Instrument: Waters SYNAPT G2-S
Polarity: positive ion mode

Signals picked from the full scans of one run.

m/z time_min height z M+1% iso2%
332.2066 6.95 6.3e3 1 25 -
593.3302 6.95 6.1e3 1 39 -
134.1178 6.95 4.6e3 - - -
112.8963 6.95 3.2e3 - - -
638.1922 6.95 2.8e3 - - -
436.1287 6.95 2.7e3 - - -
252.1697 6.95 2.1e3 - - -
568.3392 6.95 1.7e3 - - -
129.1389 6.95 1.6e3 - - -
169.0974 6.95 1.5e3 - - -
190.1433 6.95 1.5e3 - - -
664.4534 6.95 1.3e3 - - -
215.0939 6.95 1.2e3 - - -
171.1492 6.95 1.1e3 - - -
483.2178 6.95 9.3e2 - - -
272.1966 6.95 8.2e2 - - -
120.1024 6.95 8.1e2 - - -
140.0018 6.95 7.8e2 - - -
673.3385 6.95 7.2e2 - - -
211.1459 6.95 6.8e2 - - -
629.3148 6.95 6.8e2 - - -
144.0657 7.01 6.4e3 - - -
322.0813 7.01 6.3e3 - - -
381.2501 7.01 4.6e3 - - -
558.2942 7.01 4.3e3 - - -
186.0757 7.01 4.1e3 - - -
126.0553 7.01 3.2e3 - - -
266.1608 7.01 3.0e3 - - -
524.3690 7.01 2.7e3 - - -
308.2179 7.01 2.7e3 - - -
582.2934 7.01 2.6e3 - - -
168.0658 7.01 2.5e3 - - -
560.3085 7.01 2.4e3 - - -
796.5231 7.01 2.2e3 - - -
189.1340 7.01 2.2e3 - - -
835.2280 7.01 2.2e3 - - -
194.1170 7.01 1.8e3 - - -
606.2923 7.01 1.7e3 - - -
290.2063 7.01 1.6e3 - - -
544.3358 7.01 1.6e3 - - -
213.1232 7.01 1.5e3 - - -
497.2334 7.01 1.2e3 - - -
820.5217 7.01 1.2e3 - - -
103.0396 7.01 1.0e3 - - -
395.1656 7.01 9.9e2 - - -
348.0895 7.01 9.9e2 - - -
542.3172 7.01 9.7e2 - - -
204.1135 7.01 9.7e2 - - -
806.5601 7.01 9.6e2 - - -
246.1809 7.01 9.5e2 - - -
255.0913 7.01 8.2e2 - - -
541.2597 7.01 7.9e2 - - -
837.2296 7.01 7.6e2 - - -
271.2011 7.01 7.5e2 - - -
200.1280 7.09 6.0e3 - - -
251.0081 7.09 5.4e3 - - -
176.1281 7.09 5.1e3 - - -
375.2225 7.09 4.0e3 1 21 -
275.1747 7.09 4.0e3 - - -
520.3363 7.09 3.4e3 - - -
178.1440 7.09 2.8e3 - - -
461.2523 7.09 2.8e3 - - -
591.3177 7.09 2.5e3 - - -
522.3530 7.09 2.2e3 - - -
194.1545 7.09 2.1e3 - - -
235.0312 7.09 1.9e3 - - -
204.1018 7.09 1.8e3 - - -
762.2164 7.09 1.7e3 - - -
154.0845 7.09 1.5e3 - - -
439.1925 7.09 1.4e3 - - -
780.1454 7.09 1.4e3 - - -
562.3300 7.09 1.4e3 - - -
453.2081 7.09 1.4e3 - - -
806.5703 7.09 1.2e3 - - -
203.1030 7.09 1.2e3 - - -
356.0708 7.09 1.1e3 - - -
168.0877 7.09 1.0e3 - - -
717.3596 7.09 9.9e2 - - -
476.3034 7.09 7.4e2 - - -
297.1780 7.15 5.4e3 - - -
348.2369 7.15 1.2e3 - - -
536.1652 7.15 7.5e2 - - -
198.1601 7.23 3.2e3 - - -
261.1810 7.23 2.0e3 - - -
142.0868 7.23 1.1e3 - - -
235.1648 7.29 6.5e3 - - -
159.0653 7.29 3.3e3 - - -
176.0917 7.29 2.4e3 - - -
223.1075 7.29 1.9e3 - - -
241.1723 7.29 1.3e3 - - -
198.0585 7.29 1.3e3 - - -
118.3228 7.29 9.7e2 - - -
208.0421 7.37 1.7e3 - - -
182.0270 7.37 1.1e3 - - -
271.0743 7.37 1.0e3 - - -
140.0170 7.37 9.4e2 - - -
103.9561 7.37 3.3e2 - - -
171.0765 7.43 4.3e3 - - -
310.1275 7.43 4.2e3 - - -
176.8750 7.43 1.6e3 - - -
